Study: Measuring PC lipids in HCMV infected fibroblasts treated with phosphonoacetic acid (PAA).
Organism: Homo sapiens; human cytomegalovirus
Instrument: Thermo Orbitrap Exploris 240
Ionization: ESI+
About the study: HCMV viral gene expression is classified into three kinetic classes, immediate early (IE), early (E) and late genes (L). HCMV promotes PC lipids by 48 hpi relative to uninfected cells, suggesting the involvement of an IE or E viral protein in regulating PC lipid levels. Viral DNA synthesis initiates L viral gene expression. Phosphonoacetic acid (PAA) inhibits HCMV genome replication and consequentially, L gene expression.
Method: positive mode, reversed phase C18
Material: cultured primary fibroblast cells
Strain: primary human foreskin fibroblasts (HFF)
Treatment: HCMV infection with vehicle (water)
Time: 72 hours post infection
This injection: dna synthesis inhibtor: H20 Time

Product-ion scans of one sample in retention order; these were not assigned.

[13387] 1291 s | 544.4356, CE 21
129.835 -> I=57
135.080 -> I=66
158.964 -> I=100
220.139 -> I=50
222.934 -> I=52
224.019 -> I=60
227.084 -> I=61
285.725 -> I=53
380.383 -> I=53
404.450 -> I=51

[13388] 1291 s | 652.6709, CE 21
73.014 -> I=6
85.068 -> I=7
88.112 -> I=100
107.878 -> I=7
111.884 -> I=6
133.105 -> I=8
256.322 -> I=7
347.944 -> I=7
556.327 -> I=8
565.565 -> I=11
652.674 -> I=31

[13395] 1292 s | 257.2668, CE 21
57.070 -> I=1
127.109 -> I=1
137.828 -> I=1
147.871 -> I=1
195.013 -> I=3
196.006 -> I=2
248.749 -> I=1
257.267 -> I=100

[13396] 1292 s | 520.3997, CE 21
121.028 -> I=82
121.846 -> I=85
158.965 -> I=93
166.049 -> I=97
182.981 -> I=99
307.001 -> I=83
326.225 -> I=100
368.831 -> I=95
481.181 -> I=89

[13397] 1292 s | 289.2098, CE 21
56.907 -> I=13
88.112 -> I=100
102.128 -> I=15

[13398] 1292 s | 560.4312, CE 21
61.039 -> I=41
88.112 -> I=57
116.969 -> I=45
131.037 -> I=54
158.964 -> I=67
170.154 -> I=100
250.118 -> I=48
298.998 -> I=39

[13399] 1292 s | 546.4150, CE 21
143.082 -> I=29
156.138 -> I=100
160.035 -> I=30
205.073 -> I=28
254.068 -> I=31
303.091 -> I=31

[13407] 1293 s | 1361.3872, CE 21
153.983 -> I=95
302.998 -> I=80
318.727 -> I=84
407.688 -> I=86
850.249 -> I=91
884.808 -> I=93
1089.042 -> I=100

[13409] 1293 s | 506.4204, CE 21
88.112 -> I=100
90.972 -> I=78
144.848 -> I=77
270.323 -> I=81
343.081 -> I=69
360.024 -> I=69
420.664 -> I=75
496.897 -> I=70
500.788 -> I=83

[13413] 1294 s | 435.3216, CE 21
51.893 -> I=24
59.941 -> I=28
190.169 -> I=23
202.090 -> I=46
247.940 -> I=26
271.796 -> I=23
283.924 -> I=25
290.110 -> I=25
435.326 -> I=100

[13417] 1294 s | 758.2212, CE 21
86.020 -> I=55
90.109 -> I=52
184.074 -> I=100
272.821 -> I=52
281.053 -> I=74
299.062 -> I=59
300.061 -> I=76
431.088 -> I=56
443.348 -> I=49
457.064 -> I=62
703.793 -> I=63

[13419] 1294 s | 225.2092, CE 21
88.112 -> I=21
100.112 -> I=100
102.128 -> I=97
143.118 -> I=13
